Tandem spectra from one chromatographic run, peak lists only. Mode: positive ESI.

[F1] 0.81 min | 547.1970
```
233.0755 = 16
337.0291 = 5
337.1021 = 100
338.0123 = 3
338.1044 = 24
```

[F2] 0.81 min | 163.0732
```
105.0350 = 57
106.0310 = 17
163.0724 = 100
```

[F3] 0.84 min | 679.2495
```
337.1030 = 65
338.1009 = 8
365.0562 = 8
365.1356 = 100
366.1299 = 21
367.1262 = 6
```

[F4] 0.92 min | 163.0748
```
92.0520 = 17
105.0354 = 66
118.0730 = 16
163.0715 = 100
```

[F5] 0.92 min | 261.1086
```
95.2449 = 4
164.2679 = 2
255.5851 = 4
261.1064 = 100
```

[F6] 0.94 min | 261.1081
```
243.1070 = 100
```

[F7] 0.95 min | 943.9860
```
220.1240 = 6
338.0905 = 9
353.1341 = 24
433.9306 = 14
445.2197 = 15
530.1619 = 6
541.1422 = 9
546.9681 = 17
563.9490 = 13
565.9336 = 11
635.2745 = 6
656.2888 = 10
657.7907 = 7
692.1683 = 12
881.8947 = 6
932.1675 = 7
943.9988 = 100
```

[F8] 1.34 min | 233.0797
```
170.1415 = 16
233.0790 = 100
```

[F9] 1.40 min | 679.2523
```
138.0999 = 4
150.0591 = 4
336.9869 = 3
337.0335 = 5
337.1063 = 68
338.0286 = 5
338.0793 = 4
338.1125 = 10
339.1070 = 6
364.8023 = 3
365.0497 = 3
365.1301 = 100
366.1284 = 24
368.1183 = 4
397.1295 = 3
```

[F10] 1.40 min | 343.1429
```
105.0308 = 25
163.0755 = 100
164.0686 = 13
166.0677 = 4
331.1638 = 21
```

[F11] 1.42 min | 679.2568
```
243.1006 = 5
337.0131 = 4
337.1033 = 44
338.1065 = 13
364.9478 = 4
365.0195 = 6
365.0673 = 8
365.1319 = 100
365.6522 = 5
366.0632 = 4
366.1169 = 16
366.1422 = 13
```

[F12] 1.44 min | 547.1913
```
233.0300 = 4
233.0603 = 6
233.0866 = 19
234.0741 = 4
283.0254 = 3
336.9864 = 6
337.0972 = 100
338.0575 = 8
338.1169 = 17
339.1090 = 8
```

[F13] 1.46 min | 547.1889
```
233.0399 = 5
233.0705 = 13
337.0081 = 12
337.1042 = 100
338.1071 = 48
339.1004 = 4
366.1455 = 5
516.9075 = 3
```

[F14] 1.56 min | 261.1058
```
96.7935 = 6
261.1098 = 100
```

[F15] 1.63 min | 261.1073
```
259.8399 = 7
261.0935 = 57
261.1161 = 100
261.4659 = 7
```

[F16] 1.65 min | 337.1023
```
191.8641 = 2
311.1699 = 2
331.2198 = 3
335.2307 = 1
337.1002 = 100
```

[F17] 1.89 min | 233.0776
```
148.0866 = 100
199.1007 = 100
```

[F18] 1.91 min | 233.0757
```
232.9996 = 5
233.0774 = 100
233.1200 = 13
```

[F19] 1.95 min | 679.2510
```
337.1015 = 40
339.1012 = 4
365.1349 = 100
366.1178 = 7
366.1498 = 16
367.1411 = 5
```

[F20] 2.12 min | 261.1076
```
88.5269 = 100
```

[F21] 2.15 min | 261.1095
```
85.0874 = 15
106.0392 = 10
219.2481 = 4
251.1019 = 4
261.1131 = 100
```

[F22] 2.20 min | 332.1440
```
105.0372 = 8
149.0145 = 20
149.0581 = 100
243.0357 = 5
313.2178 = 9
316.1290 = 5
```

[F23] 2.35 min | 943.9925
```
175.1774 = 5
329.1962 = 11
357.0523 = 6
405.0178 = 9
451.0326 = 9
480.5018 = 14
565.9551 = 8
597.0070 = 6
604.0052 = 6
627.0485 = 10
634.1860 = 7
649.2850 = 16
656.0505 = 7
664.3294 = 10
677.9438 = 9
690.0170 = 15
847.4269 = 8
943.9988 = 100
```

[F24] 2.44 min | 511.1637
```
156.0035 = 5
233.0116 = 4
233.0392 = 9
233.0758 = 100
234.0249 = 3
234.0837 = 11
235.0925 = 5
239.1955 = 3
271.0252 = 5
271.0419 = 5
279.0895 = 4
301.0677 = 31
302.0574 = 3
302.0914 = 8
483.0749 = 7
```

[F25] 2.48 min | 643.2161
```
93.0589 = 7
105.0244 = 10
149.0520 = 7
301.0741 = 12
315.1194 = 10
337.0908 = 11
338.0812 = 10
362.9931 = 9
363.1878 = 12
365.1360 = 100
366.0952 = 11
366.1281 = 11
366.1560 = 10
389.1467 = 7
406.9724 = 11
550.1832 = 6
601.2754 = 12
625.1383 = 7
```

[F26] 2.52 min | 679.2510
```
337.1054 = 40
338.1039 = 8
365.1329 = 100
366.0634 = 3
366.1323 = 20
367.1468 = 4
```

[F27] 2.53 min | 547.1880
```
233.0514 = 10
233.0766 = 13
234.0839 = 3
337.1019 = 100
338.1051 = 39
339.1115 = 5
407.0435 = 4
```

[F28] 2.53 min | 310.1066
```
210.0484 = 12
238.0907 = 12
239.0714 = 14
239.0917 = 21
250.1158 = 7
257.9796 = 4
282.0713 = 42
283.0797 = 18
285.0718 = 17
295.1930 = 17
308.2102 = 9
310.1057 = 100
```

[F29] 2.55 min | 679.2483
```
337.1059 = 57
338.1047 = 10
365.0127 = 3
365.0394 = 4
365.1360 = 100
366.0897 = 5
366.1342 = 22
367.1475 = 5
```

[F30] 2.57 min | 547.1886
```
233.0805 = 24
337.1030 = 100
338.0786 = 9
338.1100 = 25
```

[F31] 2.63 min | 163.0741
```
105.0295 = 39
163.0760 = 100
```

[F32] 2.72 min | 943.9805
```
337.0503 = 57
337.0920 = 97
365.1397 = 84
403.8882 = 83
411.9272 = 100
444.9493 = 45
509.1125 = 55
627.3168 = 69
663.3215 = 57
666.2866 = 26
686.2845 = 50
940.4736 = 72
940.7534 = 57
941.9280 = 59
```

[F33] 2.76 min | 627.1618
```
108.0542 = 5
155.9787 = 9
156.0078 = 33
156.9926 = 6
240.0077 = 7
284.9571 = 7
285.0211 = 100
286.0269 = 22
286.9201 = 5
287.0146 = 28
288.9930 = 5
337.1025 = 18
338.0794 = 6
338.1069 = 8
343.1463 = 4
435.0514 = 5
476.8456 = 4
624.9553 = 4
```

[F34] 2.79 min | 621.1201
```
187.9471 = 5
233.0420 = 8
245.9234 = 5
281.1385 = 5
285.0125 = 6
291.1449 = 5
307.2187 = 5
308.1413 = 5
309.9367 = 5
321.1713 = 4
337.1005 = 100
338.0881 = 13
349.0885 = 5
389.0807 = 6
411.0387 = 5
414.2804 = 5
487.1666 = 5
498.8179 = 5
```

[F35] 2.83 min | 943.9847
```
337.0858 = 8
356.9879 = 7
365.1114 = 10
380.9113 = 7
391.0837 = 10
456.0260 = 11
465.2504 = 11
499.0924 = 8
579.2300 = 8
615.2921 = 8
619.0779 = 10
621.9245 = 11
663.3531 = 14
664.9432 = 7
668.9483 = 7
789.9527 = 12
903.0162 = 13
943.9768 = 100
```

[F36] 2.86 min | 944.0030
```
150.9647 = 18
233.0851 = 17
321.9331 = 21
339.1990 = 16
363.2994 = 8
365.1205 = 21
480.9780 = 36
647.0201 = 19
664.1899 = 15
674.2449 = 13
707.1731 = 16
790.0121 = 9
817.3322 = 11
904.9195 = 12
936.5630 = 11
943.9933 = 100
```

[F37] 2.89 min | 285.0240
```
81.0729 = 21
92.0468 = 31
99.0823 = 31
105.0322 = 26
108.0501 = 16
130.0204 = 28
155.9831 = 24
156.0089 = 67
159.1104 = 23
164.9803 = 19
181.1698 = 17
207.2099 = 17
228.1678 = 18
228.1975 = 32
241.2293 = 20
249.1496 = 17
283.1270 = 21
285.0237 = 100
```

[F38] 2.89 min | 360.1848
```
105.0323 = 9
163.0360 = 21
163.0775 = 100
164.0540 = 11
164.0745 = 18
235.0767 = 15
314.9160 = 11
340.1798 = 14
```

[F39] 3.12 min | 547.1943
```
233.0786 = 18
337.0114 = 4
337.1041 = 100
338.0675 = 5
338.1044 = 18
```

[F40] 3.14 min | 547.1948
```
233.0744 = 14
337.1026 = 100
338.1130 = 19
365.1486 = 4
```

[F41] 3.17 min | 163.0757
```
91.0537 = 3
96.0312 = 11
97.9880 = 7
105.0124 = 8
105.0376 = 37
106.0348 = 9
163.0791 = 100
```

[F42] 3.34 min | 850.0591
```
233.0696 = 21
320.9623 = 20
324.9557 = 20
358.9266 = 24
365.1498 = 21
377.1895 = 24
411.9176 = 23
431.8712 = 23
473.9726 = 28
635.3265 = 20
637.3066 = 32
675.9815 = 24
676.9795 = 21
807.9432 = 30
808.0191 = 100
808.9825 = 23
809.9761 = 23
850.0507 = 74
```

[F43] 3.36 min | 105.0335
```
105.0104 = 13
105.0345 = 100
```

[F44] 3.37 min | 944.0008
```
136.1355 = 33
337.0983 = 100
395.0367 = 46
464.7353 = 33
537.1044 = 68
544.8843 = 83
633.2140 = 52
689.9482 = 33
720.1747 = 93
739.3369 = 67
817.5827 = 33
880.6719 = 68
921.4910 = 37
```

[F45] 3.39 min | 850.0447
```
191.0652 = 17
217.0883 = 14
234.9605 = 13
236.9685 = 12
299.9127 = 13
337.0949 = 14
365.1476 = 11
431.9409 = 17
451.9593 = 13
563.9479 = 14
566.3603 = 11
637.3243 = 13
675.9770 = 37
731.1266 = 12
807.9139 = 25
807.9985 = 100
809.0524 = 11
810.0411 = 13
```

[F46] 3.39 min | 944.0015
```
330.0938 = 7
337.0128 = 15
337.1036 = 19
338.1134 = 10
416.0067 = 13
537.9721 = 10
565.9407 = 10
566.0062 = 8
567.9307 = 12
638.1364 = 8
644.0894 = 8
663.2568 = 8
663.3301 = 10
683.1595 = 10
721.4896 = 9
739.4000 = 7
791.9966 = 8
944.0013 = 100
```

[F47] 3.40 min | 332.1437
```
105.0260 = 13
105.0386 = 12
106.0369 = 7
130.9094 = 10
149.0607 = 100
149.0925 = 4
150.0589 = 6
150.1205 = 4
151.0975 = 10
217.0070 = 6
225.0615 = 9
245.0748 = 9
258.0156 = 3
315.0831 = 10
```

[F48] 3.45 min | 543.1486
```
233.0761 = 39
234.0308 = 6
234.0583 = 4
234.1165 = 4
245.0660 = 4
247.9285 = 6
333.0585 = 100
333.9943 = 4
334.0419 = 10
334.0693 = 19
335.0651 = 8
337.1081 = 24
338.0983 = 4
342.8742 = 5
374.0933 = 4
453.8964 = 4
507.4767 = 5
509.8763 = 5
```

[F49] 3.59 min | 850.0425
```
247.9329 = 20
319.9448 = 31
321.2219 = 15
337.0191 = 16
337.1125 = 14
339.9454 = 15
348.9718 = 15
389.9326 = 15
412.9450 = 17
541.0818 = 15
543.9340 = 17
636.8073 = 16
655.9736 = 16
807.8381 = 15
807.9801 = 100
808.9547 = 18
813.0977 = 15
850.0455 = 39
```

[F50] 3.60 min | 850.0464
```
235.9800 = 16
271.9179 = 17
305.0159 = 20
359.0362 = 30
445.9945 = 20
452.9197 = 19
537.0054 = 23
546.0060 = 15
563.9951 = 17
567.3624 = 15
583.9501 = 26
675.9926 = 38
807.7595 = 18
808.0020 = 100
808.9449 = 17
809.0240 = 39
847.9159 = 23
850.0548 = 36
```

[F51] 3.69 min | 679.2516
```
337.1024 = 42
338.1091 = 9
339.1089 = 4
365.1333 = 100
366.1388 = 22
```

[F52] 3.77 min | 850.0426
```
228.8584 = 25
257.9536 = 28
337.1085 = 19
350.9582 = 17
359.9467 = 13
407.0481 = 16
431.9274 = 14
444.8127 = 15
451.9106 = 14
451.9367 = 17
558.9079 = 13
675.6616 = 14
675.9855 = 33
678.2183 = 13
731.9863 = 13
807.9986 = 100
809.0331 = 22
850.0482 = 31
```

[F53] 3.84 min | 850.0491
```
175.9867 = 18
227.9236 = 16
232.9227 = 15
236.9548 = 21
267.0109 = 20
279.8814 = 14
299.9423 = 18
327.9202 = 18
337.1071 = 58
476.1057 = 22
563.9152 = 15
655.9362 = 19
675.9363 = 17
675.9793 = 15
807.8802 = 14
808.0095 = 100
809.0106 = 27
850.0571 = 22
```

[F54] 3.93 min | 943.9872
```
95.9878 = 15
257.9099 = 17
295.0604 = 36
311.0278 = 18
337.0971 = 39
381.1073 = 16
399.1217 = 16
417.0796 = 14
437.9523 = 27
441.1538 = 14
451.9838 = 23
528.1469 = 21
633.2224 = 20
694.0709 = 16
737.4045 = 26
773.1204 = 14
911.0317 = 19
943.9743 = 100
```

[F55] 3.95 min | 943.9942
```
233.0779 = 16
330.9041 = 6
365.1370 = 17
366.1394 = 15
393.0616 = 6
407.0599 = 10
504.0092 = 11
533.2291 = 7
587.2516 = 9
647.9223 = 11
746.8302 = 9
759.2659 = 5
767.0762 = 13
771.0378 = 7
780.7353 = 8
800.8782 = 11
901.9473 = 14
944.0057 = 100
```

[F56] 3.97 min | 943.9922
```
233.0719 = 92
265.1414 = 79
337.1252 = 53
366.1320 = 100
495.2533 = 68
517.1590 = 39
604.2952 = 50
733.1841 = 63
733.2884 = 29
756.2800 = 53
823.1270 = 29
824.2457 = 23
865.0884 = 65
906.0994 = 26
```

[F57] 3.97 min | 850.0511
```
205.0818 = 18
255.1591 = 16
321.1950 = 20
337.1119 = 17
377.8766 = 19
390.0322 = 16
411.9472 = 15
451.9533 = 16
543.9553 = 15
573.9958 = 18
585.0746 = 23
675.9555 = 25
678.0026 = 17
762.0846 = 16
790.0967 = 16
807.9886 = 100
808.9915 = 16
850.0628 = 60
```

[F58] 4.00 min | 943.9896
```
136.0504 = 15
193.1269 = 19
233.1541 = 22
337.0882 = 26
404.9253 = 14
409.9984 = 18
413.1313 = 18
418.8942 = 16
463.9432 = 12
468.8077 = 12
517.8898 = 20
608.8992 = 17
664.3632 = 17
671.1016 = 16
699.4053 = 15
709.0045 = 17
789.9480 = 12
943.9885 = 100
```

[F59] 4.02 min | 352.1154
```
151.0949 = 9
173.0444 = 10
213.0434 = 18
214.9898 = 17
241.1461 = 10
257.0887 = 11
269.0161 = 10
291.1224 = 17
313.0943 = 7
329.1218 = 14
347.4223 = 3
352.1158 = 100
```

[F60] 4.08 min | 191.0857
```
130.8529 = 5
169.0502 = 20
191.0858 = 100
```

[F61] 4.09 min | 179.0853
```
137.9806 = 6
150.0150 = 31
179.0887 = 100
```

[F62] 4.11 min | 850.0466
```
175.9902 = 16
182.9571 = 9
212.9176 = 8
246.9797 = 8
296.8466 = 7
337.1041 = 10
337.9529 = 8
338.1069 = 8
472.8509 = 9
505.0737 = 8
523.9587 = 8
534.3322 = 10
595.2600 = 9
635.3359 = 10
787.9268 = 9
791.2045 = 8
808.0170 = 100
809.0097 = 20
```

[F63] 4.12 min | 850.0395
```
169.0222 = 12
276.9782 = 13
278.9678 = 11
299.9079 = 15
299.9329 = 11
364.0280 = 15
405.0652 = 16
518.9830 = 17
563.9185 = 12
643.0400 = 13
661.1035 = 14
675.9791 = 12
676.9540 = 14
807.8221 = 15
808.0002 = 100
808.9186 = 12
809.1097 = 12
847.9169 = 13
```

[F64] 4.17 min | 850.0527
```
161.0333 = 16
209.0083 = 19
215.0240 = 17
236.9663 = 41
261.0739 = 18
365.1285 = 23
408.0064 = 16
470.8886 = 21
543.9758 = 22
554.0176 = 15
563.9952 = 15
615.9442 = 16
693.9986 = 16
807.8431 = 16
807.9186 = 32
808.0175 = 100
808.9362 = 23
809.0135 = 24
```

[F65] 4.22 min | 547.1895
```
233.0812 = 13
337.1035 = 100
338.1051 = 19
339.1074 = 4
```

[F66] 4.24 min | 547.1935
```
233.0312 = 3
233.0804 = 17
337.1046 = 100
338.1079 = 22
339.1165 = 5
```

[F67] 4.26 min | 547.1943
```
233.0802 = 11
337.1049 = 100
338.1044 = 15
339.1098 = 4
```

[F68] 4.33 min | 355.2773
```
105.0332 = 42
163.0872 = 29
217.0469 = 18
281.1909 = 8
285.1808 = 10
289.0738 = 18
313.0591 = 11
317.2944 = 17
331.1823 = 19
331.2222 = 10
333.0490 = 18
337.1243 = 26
337.2566 = 18
353.0968 = 18
355.2814 = 100
```

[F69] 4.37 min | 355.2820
```
182.9991 = 56
191.0605 = 51
247.1081 = 30
283.0288 = 33
285.0427 = 83
298.9730 = 56
299.0868 = 87
332.0312 = 100
332.2188 = 79
353.2581 = 63
```

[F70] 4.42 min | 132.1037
```
86.0947 = 100
```

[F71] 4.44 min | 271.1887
```
105.0112 = 97
141.0779 = 57
188.9118 = 97
204.0686 = 100
```

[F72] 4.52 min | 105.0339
```
105.0113 = 29
105.0334 = 100
```

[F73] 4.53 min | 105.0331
```
104.8667 = 13
105.0300 = 100
```

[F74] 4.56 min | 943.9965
```
333.7723 = 100
337.1079 = 45
355.0125 = 64
365.1239 = 62
392.9660 = 57
411.0423 = 71
420.0915 = 98
433.1442 = 62
464.8483 = 87
541.0634 = 50
564.1255 = 96
565.9661 = 39
593.2264 = 41
596.9288 = 55
603.1560 = 66
631.1147 = 64
782.6126 = 68
931.2920 = 66
```

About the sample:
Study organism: Homo sapiens
Mass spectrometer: maXis
Preparation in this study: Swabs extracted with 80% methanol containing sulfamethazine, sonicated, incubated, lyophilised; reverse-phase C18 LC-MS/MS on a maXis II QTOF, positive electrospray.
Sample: method: reverse phase C18, positive ESI, maXis II
Title: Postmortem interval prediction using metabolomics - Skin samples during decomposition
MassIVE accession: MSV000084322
